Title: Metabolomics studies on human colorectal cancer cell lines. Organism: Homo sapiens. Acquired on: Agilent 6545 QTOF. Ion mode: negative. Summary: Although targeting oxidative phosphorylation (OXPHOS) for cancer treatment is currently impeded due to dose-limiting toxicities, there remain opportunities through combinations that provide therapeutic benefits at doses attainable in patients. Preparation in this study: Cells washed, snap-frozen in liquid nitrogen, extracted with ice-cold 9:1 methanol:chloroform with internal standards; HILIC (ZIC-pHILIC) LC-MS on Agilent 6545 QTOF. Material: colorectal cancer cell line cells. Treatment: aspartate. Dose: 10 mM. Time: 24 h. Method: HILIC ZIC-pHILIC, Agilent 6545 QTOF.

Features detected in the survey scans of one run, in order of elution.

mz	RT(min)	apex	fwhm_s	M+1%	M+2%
298.056	2.09	1.2e4	4	-	-
190.999	2.09	9.8e3	3	-	-
147.009	2.09	8.4e3	4	-	-
254.043	2.09	7.1e3	9	-	-
371.015	2.09	5.0e3	3	-	-
687.123	2.10	1.2e4	8	-	-
208.025	2.10	1.2e4	16	-	-
325.539	2.10	1.1e4	7	-	-
405.076	2.10	1.1e4	3	-	-
669.112	2.10	1.1e4	7	-	-
374.106	2.10	1.1e4	7	-	-
425.586	2.10	1.1e4	5	-	-
303.544	2.10	1.0e4	5	-	-
725.611	2.10	1.0e4	4	-	-
852.180	2.10	9.8e3	7	-	-
164.051	2.10	9.7e3	14	-	-
317.034	2.10	9.6e3	8	-	-
721.159	2.10	9.4e3	7	-	-
816.158	2.10	9.4e3	7	-	-
1034.146	2.10	9.4e3	6	-	-
420.081	2.10	9.1e3	5	-	-
688.116	2.10	9.1e3	9	-	-
189.047	2.10	8.6e3	7	-	-
199.088	2.10	8.4e3	4	-	-
165.019	2.10	8.2e3	15	-	-
316.533	2.10	8.1e3	3	-	-
294.539	2.10	8.0e3	7	-	-
208.042	2.10	7.9e3	15	-	-
471.724	2.10	7.9e3	6	-	-
626.115	2.10	7.8e3	4	-	-
834.167	2.10	7.6e3	7	-	-
423.082	2.10	7.6e3	7	-	-
478.397	2.10	7.3e3	6	-	-
271.072	2.10	7.2e3	5	-	-
633.091	2.10	6.8e3	7	-	-
505.048	2.10	6.8e3	7	-	-
334.546	2.10	6.6e3	8	-	-
304.043	2.10	6.6e3	9	-	-
303.113	2.10	6.5e3	8	-	-
395.083	2.10	6.4e3	4	-	-
303.564	2.10	6.3e3	5	-	-
554.082	2.10	6.3e3	3	-	-
346.120	2.10	6.2e3	8	-	-
314.031	2.10	5.9e3	11	-	-
300.052	2.10	5.7e3	5	-	-
459.097	2.10	5.6e3	7	-	-
408.569	2.10	5.5e3	5	-	-
209.047	2.10	5.1e3	8	-	-
870.190	2.10	5.1e3	7	70	-
445.069	2.10	5.0e3	8	-	-
404.089	2.10	4.9e3	7	-	-
316.554	2.10	4.7e3	3	-	-
139.999	2.10	4.7e3	17	-	-
107.038	2.10	4.5e3	6	-	-
386.095	2.10	4.2e3	5	-	-
668.122	2.10	4.0e3	7	-	-
611.755	2.10	3.5e3	5	-	-
363.098	2.10	3.5e3	5	-	-
108.044	2.10	3.5e3	8	-	-
1007.000	2.10	3.1e3	57	-	-
762.133	2.10	3.0e3	7	-	-
282.041	2.11	1.2e4	5	-	-
407.111	2.11	1.1e4	7	-	-
344.063	2.11	1.0e4	14	-	-
670.102	2.11	9.6e3	9	-	-
282.060	2.11	9.0e3	5	-	-
526.568	2.11	8.7e3	5	-	-
449.062	2.11	7.7e3	8	-	-
606.079	2.11	5.6e3	8	-	-
158.009	2.11	5.1e3	10	-	-
469.071	2.11	4.8e3	10	-	-
449.088	2.11	4.7e3	10	-	-
121.043	2.11	4.5e3	12	-	-
537.103	2.11	4.4e3	6	-	-
124.988	2.11	3.9e3	9	-	-
225.011	2.13	8.3e3	12	-	-
268.029	2.13	6.1e3	17	-	-
335.043	2.13	5.8e3	11	-	-
483.758	2.13	5.4e3	8	-	-
238.069	2.13	5.1e3	14	-	-
512.070	2.13	3.6e3	8	-	-
360.035	2.13	3.5e3	13	-	-
240.015	2.13	3.2e3	10	-	-
164.000	2.13	3.1e3	13	-	-
483.732	2.14	7.6e3	8	-	-
121.029	2.14	7.2e3	12	-	-
224.038	2.14	6.7e3	10	-	-
241.000	2.14	5.2e3	13	-	-
330.981	2.14	4.4e3	3	-	-
162.019	2.14	3.0e3	12	-	-
380.979	2.15	3.2e3	5	-	-
250.977	2.15	2.8e3	5	-	-
343.080	2.15	2.5e3	10	-	-
272.543	2.16	2.9e3	5	-	-
376.053	2.16	2.9e3	11	-	-
295.033	2.17	3.8e3	3	-	-
281.055	2.17	3.0e3	7	-	-
326.554	2.17	2.6e3	7	-	-
494.994	2.18	4.2e3	7	-	-
326.533	2.19	4.0e3	9	-	-
449.067	2.20	4.5e3	5	-	-
394.998	2.22	5.4e3	20	-	-
477.752	2.22	3.5e3	6	-	-
518.066	2.22	3.1e3	7	-	-
344.999	2.23	4.5e3	10	-	-
282.060	2.23	3.9e3	12	-	-
295.038	2.23	3.3e3	6	-	-
111.000	2.23	2.8e3	6	-	-
316.533	2.24	3.3e3	11	-	-
463.069	2.24	2.6e3	8	-	-
562.872	2.25	8.8e3	72	-	-
617.065	2.27	6.2e3	4	-	-
94.993	2.27	3.3e3	69	-	-
478.072	2.28	3.4e3	8	-	-
247.461	2.32	4.3e3	4	-	-
444.995	2.33	4.6e3	24	-	-
250.976	2.36	3.1e3	51	-	-
190.998	2.36	2.7e3	57	-	-
498.978	2.37	2.7e3	15	-	-
347.124	2.37	2.7e3	22	-	-
141.924	2.37	2.6e3	64	-	-
617.097	2.41	3.4e3	21	-	-
331.001	2.41	2.8e3	26	-	-
526.077	2.41	2.6e3	7	-	-
111.003	2.41	2.5e3	10	-	-
234.987	2.42	4.9e3	23	-	-
251.031	2.46	5.9e3	41	-	-
342.047	2.46	5.3e3	11	-	-
251.049	2.46	2.6e3	26	-	-
209.009	2.49	2.6e3	5	-	-
344.999	2.50	4.6e3	21	-	-
247.460	2.51	4.5e3	9	-	-
262.990	2.51	2.4e3	16	-	-
433.092	2.52	4.0e3	18	-	-
129.021	2.52	3.2e3	48	-	-
436.109	2.58	6.0e3	7	-	-
219.010	2.60	5.2e3	28	-	-
235.025	2.60	3.6e3	7	-	-
498.976	2.60	3.3e3	15	-	-
188.035	2.62	2.7e3	48	-	-
131.027	2.63	6.9e3	47	-	-
122.967	2.63	4.3e3	45	-	-
217.000	2.63	3.3e3	22	-	-
188.939	2.63	2.8e3	42	-	-
164.999	2.64	4.2e3	16	-	-
394.997	2.67	4.7e3	3	-	-
217.996	2.68	7.7e3	45	-	-
166.054	2.68	4.0e3	58	-	-
207.994	2.68	3.5e3	55	-	-
86.011	2.69	1.0e4	62	-	-
444.994	2.71	4.6e3	14	-	-
560.900	2.72	8.4e3	3	-	-
164.984	2.73	7.6e3	51	-	-
60.993	2.75	2.6e3	42	-	-
163.988	2.76	3.8e3	48	-	-
209.008	2.76	2.7e3	28	-	-
208.042	2.77	2.5e3	12	-	-
130.031	2.78	5.1e3	45	-	-
828.990	2.78	3.1e3	68	-	-
217.000	2.80	2.6e3	18	-	-
494.993	2.82	4.0e3	14	-	-
239.158	2.82	2.7e3	46	-	-
175.020	2.84	3.4e3	48	-	-
295.003	2.84	2.7e3	7	-	-
634.098	2.84	2.5e3	5	-	-
87.018	2.85	4.2e3	49	-	-
262.993	2.85	2.6e3	11	-	-
344.062	2.86	2.6e3	11	-	-
331.001	2.86	2.6e3	22	-	-
469.944	2.87	2.8e3	61	-	-
132.923	2.88	3.2e3	54	-	-
115.921	2.88	3.1e3	32	-	-
87.007	2.89	8.4e3	48	-	-
498.952	2.89	7.3e3	47	-	-
219.010	2.90	5.3e3	16	-	-
218.014	2.90	4.3e3	45	-	-
174.023	2.90	3.3e3	41	-	-
130.017	2.91	1.0e4	46	-	-
105.017	2.91	3.4e3	20	-	-
807.990	2.91	3.3e3	72	-	-
635.072	2.91	2.5e3	16	-	-
471.942	2.94	9.2e3	53	-	-
165.000	2.94	4.2e3	6	-	-
218.993	2.95	9.5e3	47	-	-
164.003	2.95	2.9e3	35	-	-
498.977	2.97	2.5e3	5	-	-
352.097	2.98	6.4e3	47	-	-
352.076	3.00	1.1e4	49	32	-
208.991	3.00	5.0e3	57	-	-
135.985	3.00	3.7e3	52	-	-
135.971	3.02	6.9e3	59	-	-
938.003	3.02	3.4e3	69	-	-
126.919	3.03	6.5e3	47	-	-
433.067	3.03	5.8e3	24	-	-
235.025	3.03	3.3e3	26	-	-
191.017	3.03	3.2e3	33	-	-
330.096	3.03	2.6e3	14	-	-
126.904	3.04	1.2e4	43	-	-
120.053	3.04	6.3e3	18	-	-
128.035	3.04	4.8e3	61	-	-
433.092	3.04	2.9e3	14	-	-
138.034	3.04	2.6e3	14	-	-
165.017	3.04	2.6e3	14	-	-
389.099	3.04	2.5e3	14	-	-
342.046	3.05	5.9e3	20	-	-
188.035	3.05	2.7e3	13	-	-
343.027	3.05	2.6e3	54	-	-
603.986	3.05	2.4e3	11	-	-
298.035	3.07	3.3e3	14	-	-
147.027	3.07	2.4e3	12	-	-
871.559	3.08	5.0e3	3	-	-
494.992	3.09	5.5e3	31	-	-
394.997	3.09	5.3e3	39	-	-
373.103	3.09	4.7e3	26	-	-
238.127	3.09	4.2e3	16	-	-
111.001	3.09	3.0e3	48	-	-
843.589	3.11	7.0e3	5	-	-
562.899	3.11	3.7e3	6	-	-
817.500	3.12	3.4e3	5	-	-
794.507	3.13	5.8e3	5	74	-
444.995	3.13	5.5e3	18	-	-
262.989	3.13	2.7e3	26	-	-
344.999	3.14	5.2e3	26	-	-
247.462	3.14	4.6e3	3	-	-
841.508	3.14	4.3e3	5	-	-
994.933	3.14	2.7e3	19	-	-
856.511	3.15	4.1e3	7	-	-
904.617	3.15	3.1e3	20	-	-
295.001	3.16	3.0e3	27	-	-
250.980	3.16	2.8e3	14	-	-
380.998	3.16	2.7e3	50	-	-
535.281	3.17	2.8e3	9	-	-
489.300	3.20	1.0e4	20	-	-
906.627	3.20	3.7e3	22	-	-
223.187	3.20	2.5e3	7	-	-
686.481	3.21	3.2e3	4	-	-
66.020	3.21	2.8e3	36	-	-
250.975	3.21	2.7e3	6	-	-
699.978	3.22	5.4e3	18	-	-
467.307	3.22	5.2e3	26	-	-
475.288	3.22	4.7e3	26	-	-
798.533	3.22	3.3e3	14	-	-
698.970	3.22	2.6e3	15	-	-
686.506	3.22	2.4e3	6	-	-
873.635	3.23	6.6e3	6	-	-
719.485	3.23	5.7e3	20	-	-
383.351	3.23	3.8e3	24	-	-
712.986	3.23	3.8e3	20	-	-
711.486	3.23	3.0e3	8	-	-
706.484	3.23	2.8e3	20	-	-
745.497	3.24	1.0e4	23	-	-
1191.766	3.24	5.2e3	18	82	42
901.577	3.24	4.8e3	32	-	-
856.535	3.24	4.1e3	7	-	-
759.510	3.24	3.8e3	31	-	-
839.483	3.24	3.5e3	13	-	-
433.138	3.24	3.5e3	24	-	-
733.506	3.24	3.4e3	13	-	-
727.000	3.24	2.5e3	11	-	-
875.558	3.25	8.1e3	16	-	-
839.551	3.25	6.6e3	37	-	-
395.243	3.25	5.8e3	23	31	-
805.504	3.25	5.8e3	11	-	-
674.486	3.25	5.5e3	32	-	-
303.253	3.25	3.4e3	5	-	-
908.634	3.25	2.7e3	22	-	-
878.597	3.26	5.8e3	34	-	-
877.594	3.26	5.1e3	10	-	-
713.994	3.26	4.2e3	24	-	-
797.539	3.26	3.7e3	23	-	-
685.477	3.26	3.6e3	15	-	-
937.575	3.26	2.8e3	19	86	-
799.547	3.26	2.6e3	11	-	-
769.496	3.26	2.5e3	13	-	-
353.209	3.26	2.4e3	9	-	-
831.500	3.27	8.2e3	21	-	-
784.512	3.27	7.1e3	34	53	-
826.556	3.27	5.8e3	41	-	-
645.448	3.27	5.5e3	32	43	-
801.559	3.27	4.5e3	39	-	-
771.512	3.27	4.3e3	14	-	-
697.483	3.27	4.2e3	41	-	-
422.227	3.27	3.3e3	20	-	-
707.493	3.27	2.6e3	14	-	-
891.589	3.29	8.5e3	32	-	-
914.579	3.29	7.6e3	20	-	-
530.464	3.29	5.3e3	20	-	-
703.524	3.29	2.7e3	18	-	-
712.486	3.30	6.3e3	29	-	-
879.575	3.30	3.4e3	5	-	-
550.518	3.30	3.4e3	19	-	-
902.639	3.30	3.1e3	23	-	-
902.578	3.30	3.0e3	13	-	-
1175.769	3.30	3.0e3	13	-	-
675.492	3.30	2.8e3	21	-	-
673.482	3.31	1.2e4	34	-	-
671.464	3.31	7.5e3	32	-	-
672.611	3.31	3.5e3	26	-	-
635.614	3.31	3.4e3	27	-	-
565.545	3.31	2.9e3	19	-	-
421.225	3.32	1.1e4	39	-	-
854.585	3.32	7.2e3	30	-	-
832.506	3.32	7.1e3	25	-	-
421.249	3.32	6.8e3	18	-	-
339.325	3.32	3.8e3	31	-	-
395.266	3.32	3.4e3	6	-	-
645.475	3.32	3.1e3	13	-	-
687.508	3.32	2.8e3	14	-	-
918.607	3.32	2.6e3	14	-	-
923.593	3.32	2.5e3	11	-	-
233.020	3.32	2.4e3	6	-	-
717.522	3.33	1.2e4	38	-	-
803.570	3.33	1.0e4	41	-	-
727.540	3.33	9.1e3	37	-	-
535.546	3.33	6.7e3	9	-	-
702.528	3.33	6.0e3	42	-	-
659.506	3.33	5.5e3	26	-	-
753.552	3.33	4.8e3	34	-	-
474.401	3.33	4.3e3	32	-	-
340.202	3.33	4.0e3	33	-	-
495.243	3.33	3.8e3	31	-	-
732.491	3.33	3.6e3	26	-	-
647.462	3.33	3.5e3	24	-	-
796.610	3.33	3.2e3	7	-	-
921.595	3.33	3.0e3	14	-	-
580.511	3.33	2.9e3	16	-	-
619.584	3.33	2.6e3	15	-	-
741.532	3.34	6.7e3	34	-	-
758.497	3.34	6.5e3	38	-	-
754.563	3.34	5.0e3	41	-	-
901.570	3.34	4.1e3	5	-	-
829.574	3.34	4.1e3	48	-	-
618.608	3.34	3.6e3	18	-	-
757.580	3.34	3.4e3	24	-	-
474.427	3.34	3.1e3	18	-	-
540.524	3.34	2.5e3	17	-	-
805.566	3.35	7.8e3	32	-	-
698.502	3.35	7.8e3	22	-	-
800.553	3.35	7.1e3	36	-	-
852.572	3.35	6.7e3	33	58	-
522.485	3.35	6.0e3	23	40	-
311.294	3.35	4.8e3	32	-	-
880.595	3.35	4.5e3	36	-	-
851.582	3.35	4.3e3	40	-	-
632.594	3.35	4.2e3	25	-	-
674.631	3.35	3.7e3	26	-	-
900.603	3.35	3.3e3	7	-	-
759.563	3.35	2.8e3	15	-	-
738.508	3.36	1.2e4	30	51	-
823.579	3.36	8.4e3	41	-	-
769.555	3.36	8.2e3	32	-	-
713.502	3.36	6.8e3	25	-	-
618.580	3.36	5.4e3	26	-	-
800.654	3.36	5.2e3	34	58	-
592.576	3.36	4.6e3	30	-	-
737.508	3.36	4.6e3	13	-	-
920.601	3.36	3.5e3	21	-	-
638.606	3.36	3.3e3	23	-	-
879.585	3.36	3.0e3	8	-	-
796.657	3.36	2.8e3	15	-	-
635.643	3.36	2.5e3	8	-	-
770.567	3.38	1.1e4	41	56	-
752.549	3.38	9.8e3	39	-	-
830.589	3.38	9.4e3	45	59	-
564.546	3.38	8.9e3	30	-	-
634.610	3.38	7.7e3	27	-	-
828.574	3.38	7.5e3	41	-	-
712.520	3.38	5.4e3	30	-	-
828.684	3.38	5.2e3	36	45	-
591.581	3.38	5.0e3	30	-	-
858.613	3.38	5.0e3	38	-	-
799.645	3.38	4.5e3	35	-	-
855.584	3.38	4.2e3	32	-	-
632.627	3.38	3.9e3	24	-	-
554.513	3.38	3.7e3	26	-	-
922.614	3.38	3.5e3	22	-	-
267.232	3.38	2.7e3	8	-	-
824.657	3.39	7.0e3	31	-	-
508.472	3.39	7.0e3	23	40	-
756.578	3.39	6.5e3	35	-	-
782.645	3.39	6.2e3	32	-	-
672.488	3.39	6.0e3	33	-	-
810.675	3.39	4.8e3	36	57	-
522.516	3.39	4.8e3	24	-	-
644.595	3.39	4.6e3	31	62	-
688.489	3.39	4.2e3	37	53	-
666.636	3.39	4.2e3	30	46	-
755.568	3.39	4.2e3	32	-	-
606.611	3.39	3.0e3	16	-	-
636.614	3.39	2.6e3	7	-	-
311.315	3.39	2.5e3	11	-	-
724.523	3.40	1.1e4	41	-	-
875.670	3.40	9.1e3	49	-	-
736.513	3.40	8.5e3	45	54	-
253.235	3.40	5.8e3	40	-	-
664.622	3.40	5.5e3	22	-	-
734.506	3.40	5.2e3	34	-	-
561.502	3.40	4.7e3	38	-	-
437.257	3.40	2.8e3	9	-	-
807.586	3.41	1.2e4	42	-	-
